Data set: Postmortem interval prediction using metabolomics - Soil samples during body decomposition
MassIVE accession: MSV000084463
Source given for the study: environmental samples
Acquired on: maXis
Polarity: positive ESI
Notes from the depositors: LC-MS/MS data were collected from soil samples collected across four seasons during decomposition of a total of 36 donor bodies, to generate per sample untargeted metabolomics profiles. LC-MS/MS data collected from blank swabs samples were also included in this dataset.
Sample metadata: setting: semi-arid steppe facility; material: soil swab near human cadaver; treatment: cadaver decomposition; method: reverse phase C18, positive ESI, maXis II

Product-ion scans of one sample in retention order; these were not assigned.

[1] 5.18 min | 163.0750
m/e = 105.017; 105.037; 163.078
I(rel) = 15; 24; 100

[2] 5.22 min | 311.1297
m/e = 95.054; 107.079; 142.943; 149.055; 165.099; 165.127; 191.107; 213.147; 265.195; 275.060; 276.206; 277.191; 277.222; 291.196; 295.205; 295.227; 309.097; 309.194
I(rel) = 46; 58; 83; 37; 49; 36; 42; 55; 37; 44; 39; 53; 90; 53; 72; 100; 41; 39

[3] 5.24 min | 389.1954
m/e = 111.029; 136.068; 149.014; 163.049; 169.127; 183.124; 199.076; 207.064; 233.029; 233.081; 242.169; 249.139; 261.101; 359.144; 377.146; 379.162; 387.230; 389.194
I(rel) = 5; 5; 6; 8; 5; 6; 7; 7; 6; 20; 7; 5; 5; 10; 6; 7; 6; 100

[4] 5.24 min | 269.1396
m/e = 109.967; 138.097; 170.066; 237.088; 251.196; 252.137; 267.104; 267.134; 269.136
I(rel) = 3; 6; 8; 7; 10; 10; 5; 7; 100

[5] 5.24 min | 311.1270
m/e = 146.071; 151.111; 155.108; 161.087; 165.080; 173.112; 175.089; 175.147; 178.097; 195.110; 207.129; 277.085; 291.154; 291.197; 292.166; 292.266; 295.224; 311.128
I(rel) = 33; 26; 33; 29; 28; 59; 25; 27; 27; 48; 35; 26; 27; 65; 60; 27; 33; 100

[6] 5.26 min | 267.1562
m/e = 161.135; 164.019; 167.092; 187.145; 195.092; 210.128; 215.170; 216.052; 225.151; 238.179; 265.106; 265.255; 267.156
I(rel) = 5; 3; 6; 9; 10; 8; 8; 6; 5; 11; 6; 8; 100

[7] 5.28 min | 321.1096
m/e = 139.112; 157.060; 173.081; 178.059; 197.199; 198.043; 203.136; 207.106; 231.139; 245.070; 247.157; 253.152; 263.084; 281.090; 301.194; 319.198; 319.221; 321.109
I(rel) = 5; 5; 4; 4; 6; 5; 5; 4; 7; 4; 4; 6; 4; 5; 10; 10; 7; 100

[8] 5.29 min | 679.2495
m/e = 229.156; 321.109; 335.226; 337.105; 338.104; 339.111; 363.216; 365.137; 366.141; 367.154; 367.212; 381.099; 381.134
I(rel) = 2; 3; 2; 42; 11; 2; 2; 100; 16; 3; 3; 2; 3

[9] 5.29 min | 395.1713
m/e = 93.040; 95.086; 111.080; 127.112; 138.049; 167.065; 171.113; 181.046; 187.088; 203.144; 240.186; 265.067; 295.163; 343.237; 360.884; 372.216; 393.235; 395.170
I(rel) = 18; 10; 11; 14; 16; 15; 12; 12; 10; 13; 10; 9; 10; 11; 11; 11; 25; 100

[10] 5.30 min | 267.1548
m/e = 97.060; 155.065; 179.832; 191.070; 209.123; 240.103; 247.118; 251.223; 252.090; 265.135; 265.184; 265.220; 267.156
I(rel) = 6; 6; 6; 6; 8; 5; 6; 6; 7; 7; 8; 6; 100

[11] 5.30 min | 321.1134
m/e = 133.096; 148.125; 157.101; 169.116; 185.070; 187.094; 191.094; 193.171; 198.127; 234.067; 259.146; 283.285; 285.158; 287.158; 291.196; 302.182; 319.158; 319.255
I(rel) = 43; 43; 59; 42; 38; 65; 39; 51; 42; 44; 47; 78; 76; 35; 60; 39; 48; 100

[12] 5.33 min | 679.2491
m/e = 227.104; 227.132; 335.218; 337.106; 338.080; 338.117; 363.078; 363.124; 364.118; 365.059; 365.137; 365.236; 366.139; 367.142; 367.246; 369.197; 407.005; 676.381
I(rel) = 2; 3; 2; 47; 5; 5; 2; 3; 3; 3; 100; 4; 28; 7; 2; 3; 2; 2

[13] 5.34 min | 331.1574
m/e = 96.087; 101.005; 105.036; 135.123; 149.019; 149.059; 150.061; 151.108; 153.094; 209.045; 229.194; 261.117; 277.212; 277.240; 295.226; 311.218; 315.121; 329.249
I(rel) = 19; 10; 13; 12; 11; 100; 19; 19; 12; 16; 12; 10; 10; 11; 15; 10; 20; 10

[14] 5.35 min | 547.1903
m/e = 179.068; 229.108; 233.061; 233.083; 234.093; 291.168; 315.144; 321.222; 335.216; 336.976; 337.103; 338.101; 401.220; 458.114; 470.017; 545.185; 545.273; 545.334
I(rel) = 3; 3; 9; 11; 4; 3; 3; 4; 7; 4; 100; 14; 3; 3; 3; 3; 3; 7

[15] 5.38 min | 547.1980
m/e = 107.046; 107.087; 141.072; 149.059; 207.069; 233.083; 335.228; 337.108; 338.107; 339.109; 391.175; 392.130; 394.137; 437.185; 531.246; 545.270; 545.295; 545.348
I(rel) = 7; 5; 5; 11; 5; 25; 5; 100; 27; 6; 5; 5; 5; 5; 5; 7; 8; 8

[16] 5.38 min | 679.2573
m/e = 182.097; 211.001; 232.106; 249.090; 265.211; 296.205; 313.205; 337.015; 337.103; 338.059; 338.108; 363.225; 365.135; 366.139; 368.163; 440.135; 455.159; 467.026
I(rel) = 3; 4; 3; 4; 3; 4; 3; 4; 58; 3; 7; 4; 100; 25; 3; 3; 3; 3

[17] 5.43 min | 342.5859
m/e = 105.033; 106.040; 149.042; 149.062; 150.064; 159.116; 163.077; 164.079; 195.969; 200.997; 220.967; 239.001; 239.994; 265.017; 282.998; 283.028; 284.024; 287.013
I(rel) = 100; 8; 22; 49; 7; 7; 86; 18; 6; 7; 7; 22; 9; 9; 13; 53; 18; 7

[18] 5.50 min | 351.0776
m/e = 99.073; 109.100; 149.056; 177.169; 182.013; 215.124; 221.116; 236.170; 241.203; 243.207; 245.129; 261.217; 263.207; 293.256; 315.198; 331.190; 349.194; 351.078
I(rel) = 19; 19; 29; 27; 20; 27; 24; 21; 25; 20; 20; 100; 19; 19; 19; 20; 83; 44

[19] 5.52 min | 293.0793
m/e = 81.063; 111.083; 149.064; 163.112; 165.084; 167.113; 171.070; 218.148; 231.120; 234.113; 247.203; 253.180; 275.219; 277.169; 283.149; 291.160; 291.187; 293.081
I(rel) = 6; 6; 7; 10; 5; 6; 4; 7; 4; 5; 5; 4; 4; 6; 4; 4; 5; 100

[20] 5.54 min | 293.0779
m/e = 141.092; 149.044; 177.167; 179.072; 182.995; 191.152; 247.111; 247.719; 249.049; 249.181; 251.166; 267.044; 275.211; 277.217; 291.124; 291.174; 291.232; 293.078
I(rel) = 9; 11; 6; 7; 11; 8; 11; 5; 4; 7; 10; 8; 5; 10; 9; 6; 6; 100

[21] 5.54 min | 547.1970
m/e = 233.043; 233.078; 234.078; 235.136; 245.129; 277.176; 337.106; 338.044; 338.106; 339.111; 403.243; 407.061; 431.175; 545.175; 545.297; 545.332
I(rel) = 2; 21; 3; 2; 2; 3; 100; 2; 16; 4; 2; 2; 2; 6; 8; 8

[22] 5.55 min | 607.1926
m/e = 153.092; 161.097; 235.055; 261.114; 271.089; 293.167; 295.138; 337.047; 337.107; 337.237; 338.096; 339.092; 339.247; 340.247; 365.081; 366.148; 604.301; 605.301
I(rel) = 8; 6; 6; 9; 5; 9; 6; 10; 100; 7; 21; 10; 18; 6; 5; 8; 7; 11

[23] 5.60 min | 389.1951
m/e = 105.029; 106.949; 132.068; 149.024; 165.098; 180.065; 233.077; 234.083; 247.172; 254.120; 285.101; 285.173; 320.254; 349.157; 371.228; 387.161; 387.252; 389.193
I(rel) = 4; 2; 2; 2; 2; 2; 40; 7; 2; 2; 2; 2; 2; 2; 2; 2; 2; 100

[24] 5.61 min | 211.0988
m/e = 105.031; 125.008; 148.989; 149.062; 149.094; 150.064; 151.169; 154.097; 166.160; 193.107; 195.134; 211.096
I(rel) = 14; 11; 5; 100; 3; 10; 6; 10; 9; 14; 12; 30

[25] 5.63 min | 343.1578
m/e = 98.103; 105.012; 105.032; 106.040; 141.054; 163.077; 164.064; 164.092; 165.081; 243.220; 283.029; 292.202; 301.226; 308.271; 325.152; 325.248; 341.204; 343.157
I(rel) = 4; 3; 13; 4; 3; 100; 3; 6; 7; 3; 3; 5; 4; 4; 3; 3; 12; 8

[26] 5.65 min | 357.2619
m/e = 149.053; 153.097; 163.073; 183.135; 191.110; 197.118; 222.229; 229.130; 250.068; 296.254; 311.260; 322.240; 333.121; 351.299; 355.224; 355.254; 355.287; 357.261
I(rel) = 4; 3; 4; 2; 2; 2; 2; 2; 2; 1; 1; 2; 4; 3; 4; 2; 10; 100

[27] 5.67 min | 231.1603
m/e = 100.990; 101.023; 102.021; 157.059; 157.088; 158.090
I(rel) = 2; 100; 6; 6; 33; 3

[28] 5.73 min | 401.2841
m/e = 105.036; 149.060; 171.122; 175.149; 177.050; 184.083; 207.099; 213.173; 223.076; 261.095; 263.149; 290.086; 343.231; 345.127; 363.133; 381.212; 399.298; 401.283
I(rel) = 4; 6; 3; 3; 4; 2; 2; 4; 3; 5; 4; 4; 3; 4; 2; 3; 8; 100

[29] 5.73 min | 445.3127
m/e = 105.028; 111.073; 137.097; 163.075; 225.166; 233.085; 233.110; 245.100; 251.109; 261.122; 279.123; 287.159; 302.099; 427.205; 443.226; 443.310; 443.353; 445.315
I(rel) = 4; 5; 5; 5; 4; 16; 4; 4; 5; 5; 4; 5; 4; 4; 8; 7; 7; 100

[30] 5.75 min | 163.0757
m/e = 105.031; 163.075
I(rel) = 16; 100

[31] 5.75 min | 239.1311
m/e = 105.005; 105.034; 105.880; 106.033; 117.090; 163.077; 164.081; 181.130; 187.111; 195.132; 203.167; 215.007; 239.134
I(rel) = 9; 19; 8; 7; 7; 100; 27; 7; 6; 7; 7; 7; 20

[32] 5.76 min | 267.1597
m/e = 95.088; 96.085; 127.104; 160.997; 165.129; 205.192; 223.213; 231.137; 245.031; 249.143; 250.210; 265.132
I(rel) = 100; 66; 74; 71; 89; 81; 60; 100; 58; 82; 18; 59

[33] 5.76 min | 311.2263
m/e = 105.041; 125.096; 151.101; 151.118; 153.128; 172.091; 175.090; 181.113; 193.120; 194.127; 214.116; 229.189; 233.102; 251.207; 275.199; 277.220; 293.162; 293.208
I(rel) = 31; 40; 33; 25; 25; 35; 33; 30; 90; 49; 26; 26; 23; 24; 36; 50; 40; 100

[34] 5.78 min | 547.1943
m/e = 115.076; 151.155; 177.085; 204.037; 205.102; 233.074; 245.140; 278.091; 279.181; 300.267; 336.993; 337.039; 337.105; 338.113; 339.115; 340.108; 529.365; 545.335
I(rel) = 3; 3; 3; 3; 3; 13; 4; 3; 3; 3; 3; 10; 100; 20; 4; 4; 5; 12

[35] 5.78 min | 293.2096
m/e = 93.067; 95.048; 97.062; 97.093; 101.060; 109.070; 199.090; 209.096; 219.085; 228.930; 247.173; 249.207; 264.103; 275.192; 277.230; 291.175; 291.197; 291.258
I(rel) = 100; 45; 26; 39; 46; 58; 39; 42; 61; 37; 34; 66; 54; 85; 58; 77; 100; 44

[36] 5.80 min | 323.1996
m/e = 99.081; 109.006; 137.000; 155.007; 155.979; 193.029; 193.069; 211.072; 212.078; 249.112; 265.252; 267.135; 268.133; 288.262; 321.101; 321.199; 321.219; 323.203
I(rel) = 10; 8; 60; 34; 8; 10; 28; 81; 10; 17; 10; 59; 20; 7; 8; 7; 9; 100

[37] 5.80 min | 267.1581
m/e = 98.983; 116.981; 155.050; 169.082; 177.165; 202.016; 205.203; 211.074; 211.114; 225.146; 233.181; 239.200; 249.143; 251.205; 265.181; 267.158
I(rel) = 17; 9; 10; 12; 10; 8; 6; 12; 19; 8; 10; 6; 7; 17; 14; 100

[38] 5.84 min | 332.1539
m/e = 93.003; 105.035; 106.020; 106.037; 111.083; 149.016; 149.060; 150.022; 150.051; 177.088; 215.000; 227.159; 235.197; 237.222; 265.130; 279.188; 315.094; 315.137
I(rel) = 5; 12; 5; 3; 5; 5; 100; 4; 5; 5; 4; 4; 4; 4; 5; 4; 5; 5

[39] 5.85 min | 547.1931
m/e = 201.135; 233.039; 233.082; 234.048; 245.128; 261.060; 261.111; 327.238; 337.105; 338.068; 338.104; 339.169; 383.296; 388.282; 405.269; 511.358; 527.331; 545.348
I(rel) = 3; 3; 13; 3; 3; 4; 44; 3; 100; 5; 12; 4; 3; 3; 3; 3; 3; 16

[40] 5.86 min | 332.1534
m/e = 105.038; 131.087; 149.061; 150.063; 151.073; 151.110; 158.065; 165.102; 183.222; 185.136; 197.008; 249.125; 289.159; 315.129; 330.178; 330.207; 330.292; 332.150
I(rel) = 12; 7; 100; 21; 5; 7; 6; 6; 10; 5; 9; 6; 5; 10; 5; 8; 6; 5

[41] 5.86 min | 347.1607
m/e = 81.061; 97.095; 149.050; 149.063; 165.086; 166.983; 217.213; 219.052; 235.039; 248.154; 253.143; 275.225; 291.043; 291.086; 291.116; 292.096; 308.101; 345.194
I(rel) = 58; 54; 45; 57; 42; 58; 47; 53; 100; 49; 47; 46; 43; 60; 49; 48; 36; 75

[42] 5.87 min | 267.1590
m/e = 98.989; 109.100; 151.136; 167.130; 210.039; 215.016; 231.194; 248.222; 249.241; 250.163; 251.223; 265.142; 265.175; 267.158
I(rel) = 17; 19; 9; 12; 3; 9; 21; 9; 17; 9; 12; 13; 8; 100

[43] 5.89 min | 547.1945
m/e = 162.001; 169.084; 201.153; 233.076; 261.115; 263.136; 337.060; 337.103; 337.197; 338.057; 338.109; 339.125; 413.266; 489.336; 496.294; 544.107; 545.266; 545.353
I(rel) = 3; 2; 4; 16; 6; 3; 14; 100; 3; 2; 21; 2; 3; 2; 2; 3; 3; 13

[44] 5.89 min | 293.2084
m/e = 147.083; 151.144; 164.035; 183.040; 194.152; 195.143; 219.087; 235.179; 236.090; 238.110; 251.143; 259.229; 267.043; 275.176; 277.129; 277.215
I(rel) = 23; 43; 53; 41; 40; 43; 49; 38; 53; 43; 32; 31; 30; 70; 42; 100

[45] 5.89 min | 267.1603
m/e = 109.097; 161.139; 226.201; 233.240; 249.144; 249.219; 251.200
I(rel) = 100; 61; 71; 43; 96; 50; 48

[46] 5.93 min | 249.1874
m/e = 133.102; 170.053; 171.117; 193.123; 194.130; 232.142; 249.188
I(rel) = 6; 5; 5; 7; 9; 5; 100

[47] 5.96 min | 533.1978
m/e = 105.033; 106.038; 160.988; 163.073; 164.077; 215.030; 227.128; 359.086; 362.118; 367.188; 392.666; 502.994; 503.131; 504.128; 521.113; 531.280; 531.320; 531.370
I(rel) = 54; 17; 14; 87; 22; 14; 24; 14; 63; 12; 14; 18; 100; 24; 13; 15; 22; 46

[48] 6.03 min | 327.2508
m/e = 98.099; 105.034; 111.082; 158.106; 159.115; 160.987; 195.138; 203.094; 251.071; 268.162; 279.239; 283.144; 289.152; 291.167; 291.203; 291.244; 307.200; 327.249
I(rel) = 7; 7; 6; 6; 9; 9; 6; 7; 6; 9; 5; 4; 4; 6; 8; 7; 4; 100

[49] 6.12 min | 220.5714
m/e = 105.032; 159.119; 163.017; 163.077; 175.158; 215.010
I(rel) = 19; 8; 13; 100; 9; 12

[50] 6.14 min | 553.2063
m/e = 95.077; 105.028; 163.086; 189.113; 193.084; 211.165; 219.101; 227.141; 245.149; 253.091; 333.095; 341.085; 342.107; 431.174; 537.306; 538.317; 550.300; 553.205
I(rel) = 5; 6; 6; 7; 6; 5; 5; 5; 5; 6; 18; 6; 5; 10; 8; 5; 5; 100

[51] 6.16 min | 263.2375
m/e = 91.055; 133.107; 166.153; 175.156; 177.153; 179.109; 179.186; 193.116; 199.872; 203.166; 205.193; 215.010; 219.201; 228.178; 245.242; 261.226
I(rel) = 100; 39; 61; 13; 51; 40; 85; 57; 34; 57; 17; 52; 20; 43; 52; 50

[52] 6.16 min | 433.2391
m/e = 141.022; 155.011; 163.078; 168.989; 169.010; 186.993; 187.009; 187.031; 209.098; 215.014; 229.034; 243.090; 257.104; 271.083; 272.092; 303.102; 359.170; 365.139
I(rel) = 50; 27; 76; 43; 43; 26; 36; 32; 26; 27; 86; 37; 32; 100; 43; 27; 39; 27

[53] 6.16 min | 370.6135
m/e = 93.069; 97.085; 105.029; 115.065; 124.089; 163.030; 163.075; 164.055; 164.083; 219.970; 234.158; 312.021; 317.107; 334.982; 335.271; 355.299; 357.031; 368.151
I(rel) = 6; 7; 25; 11; 7; 11; 100; 6; 6; 8; 8; 8; 9; 7; 6; 6; 7; 16

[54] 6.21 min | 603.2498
m/e = 76.918; 133.084; 134.090; 246.127; 261.111; 262.111; 320.211; 337.116; 362.328; 365.010; 365.139; 366.143; 587.382; 601.337
I(rel) = 2; 2; 2; 2; 23; 6; 2; 3; 2; 3; 100; 19; 2; 3

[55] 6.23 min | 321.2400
m/e = 109.093; 111.120; 149.061; 157.099; 207.151; 226.142; 245.159; 255.090; 263.240; 265.172; 275.162; 276.142; 285.186; 302.220; 303.202; 304.241; 319.228; 321.240
I(rel) = 2; 3; 2; 2; 2; 3; 1; 1; 5; 2; 4; 2; 1; 1; 2; 1; 2; 100

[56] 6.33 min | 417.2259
m/e = 93.076; 104.999; 121.107; 136.055; 163.086; 168.996; 204.006; 239.158; 261.111; 262.096; 295.194; 299.147; 373.352; 381.310; 415.189; 415.299; 415.379; 417.220
I(rel) = 5; 5; 5; 5; 5; 5; 4; 5; 52; 5; 7; 4; 6; 5; 8; 9; 9; 100

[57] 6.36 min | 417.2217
m/e = 149.052; 171.126; 174.147; 193.073; 229.169; 233.211; 235.101; 261.109; 262.095; 262.119; 269.240; 271.068; 311.822; 380.210; 383.293; 415.233; 415.299; 417.226
I(rel) = 7; 7; 6; 6; 5; 6; 5; 36; 6; 5; 5; 7; 5; 7; 6; 6; 11; 100

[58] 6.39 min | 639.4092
m/e = 184.076; 257.194; 287.143; 288.158; 303.140; 337.093; 338.111; 341.208; 341.254; 365.132; 375.200; 377.203; 553.308; 554.305; 636.349; 636.421; 637.404; 639.405
I(rel) = 3; 2; 2; 2; 2; 2; 2; 6; 2; 2; 2; 2; 2; 2; 2; 2; 4; 100

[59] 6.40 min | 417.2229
m/e = 163.078; 165.072; 177.120; 217.121; 232.087; 249.067; 261.106; 262.119; 267.031; 333.165; 377.085; 382.313; 383.303; 397.298; 415.168; 415.197; 415.287; 415.321
I(rel) = 23; 10; 12; 10; 10; 13; 100; 31; 11; 10; 13; 11; 10; 15; 17; 10; 15; 10

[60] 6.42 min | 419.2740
m/e = 97.067; 98.104; 125.131; 136.053; 139.077; 188.159; 197.016; 213.114; 231.046; 239.152; 261.113; 262.118; 269.103; 293.135; 333.171; 417.226; 417.271; 419.276
I(rel) = 2; 1; 1; 2; 1; 1; 1; 1; 1; 2; 10; 3; 1; 1; 1; 18; 2; 100

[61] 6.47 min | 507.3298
m/e = 89.056; 125.092; 133.089; 149.124; 177.109; 197.116; 217.155; 249.047; 249.158; 273.186; 327.159; 327.205; 337.117; 341.136; 369.900; 407.175; 504.361; 507.332
I(rel) = 3; 3; 6; 4; 4; 3; 3; 3; 5; 3; 5; 8; 5; 3; 4; 3; 4; 100

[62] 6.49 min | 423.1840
m/e = 133.085; 163.040; 177.115; 215.134; 233.076; 235.087; 239.154; 271.253; 273.206; 292.097; 301.133; 339.185; 357.251; 420.275; 421.195; 421.290; 421.345; 423.189
I(rel) = 5; 5; 5; 5; 5; 4; 7; 5; 5; 4; 10; 4; 4; 4; 4; 12; 16; 100

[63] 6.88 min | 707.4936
m/e = 159.114; 172.101; 179.146; 184.071; 245.074; 315.152; 355.287; 365.132; 366.140; 397.348; 437.079; 528.415; 533.348; 546.425; 548.466; 609.353; 705.454; 707.487
I(rel) = 2; 2; 2; 2; 3; 2; 2; 45; 10; 2; 2; 3; 2; 5; 2; 2; 4; 100

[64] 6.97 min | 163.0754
m/e = 105.040; 106.035
I(rel) = 100; 16

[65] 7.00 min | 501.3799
m/e = 179.144; 181.113; 217.138; 227.135; 232.104; 261.115; 264.258; 287.131; 289.178; 357.234; 393.079; 401.181; 453.294; 485.344; 498.276; 499.242; 499.375; 501.376
I(rel) = 3; 2; 2; 2; 2; 6; 2; 2; 2; 3; 2; 2; 2; 2; 2; 2; 19; 100

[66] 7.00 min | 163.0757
m/e = 105.036
I(rel) = 100

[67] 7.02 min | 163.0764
m/e = 105.034; 163.076
I(rel) = 59; 100

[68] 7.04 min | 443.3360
m/e = 95.076; 161.132; 183.092; 185.099; 190.134; 241.049; 288.095; 317.210; 319.229; 389.178; 399.362; 425.382; 426.278; 440.400; 441.308; 441.337; 441.377; 443.333
I(rel) = 2; 2; 2; 2; 2; 2; 2; 2; 3; 3; 3; 2; 2; 2; 4; 5; 2; 100

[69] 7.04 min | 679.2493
m/e = 337.107; 338.110; 339.113; 365.137; 366.137; 367.147; 663.432; 677.251; 677.473
I(rel) = 55; 15; 2; 100; 21; 4; 3; 2; 18

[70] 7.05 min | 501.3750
m/e = 97.064; 233.139; 241.072; 247.143; 259.201; 261.110; 263.145; 265.130; 364.070; 381.216; 388.216; 395.375; 401.173; 459.270; 498.270; 499.272; 499.365; 501.373
I(rel) = 2; 2; 2; 2; 2; 4; 2; 2; 2; 2; 2; 2; 2; 2; 2; 2; 20; 100

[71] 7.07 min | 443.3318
m/e = 91.057; 107.087; 125.100; 171.097; 175.124; 179.061; 180.968; 259.041; 281.234; 345.139; 355.162; 389.143; 409.343; 427.362; 428.370; 441.309; 441.385; 443.336
I(rel) = 3; 4; 4; 3; 4; 4; 4; 6; 4; 3; 3; 4; 4; 5; 3; 5; 6; 100

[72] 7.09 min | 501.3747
m/e = 95.077; 105.034; 142.080; 183.140; 191.151; 201.151; 244.176; 261.109; 341.244; 381.303; 443.377; 457.210; 482.380; 499.154; 499.234; 499.278; 499.373; 501.374
I(rel) = 1; 1; 1; 1; 1; 1; 1; 3; 1; 1; 1; 1; 3; 1; 1; 1; 14; 100

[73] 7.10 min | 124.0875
m/e = 123.084; 123.120; 124.002; 124.086
I(rel) = 8; 10; 12; 100

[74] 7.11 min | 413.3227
m/e = 109.102; 117.077; 141.049; 157.096; 158.092; 177.163; 184.121; 221.201; 222.196; 233.218; 244.167; 280.194; 381.339; 393.359; 411.228; 411.309; 411.367; 413.323
I(rel) = 2; 2; 1; 2; 1; 2; 1; 1; 1; 2; 2; 2; 1; 2; 1; 5; 12; 100
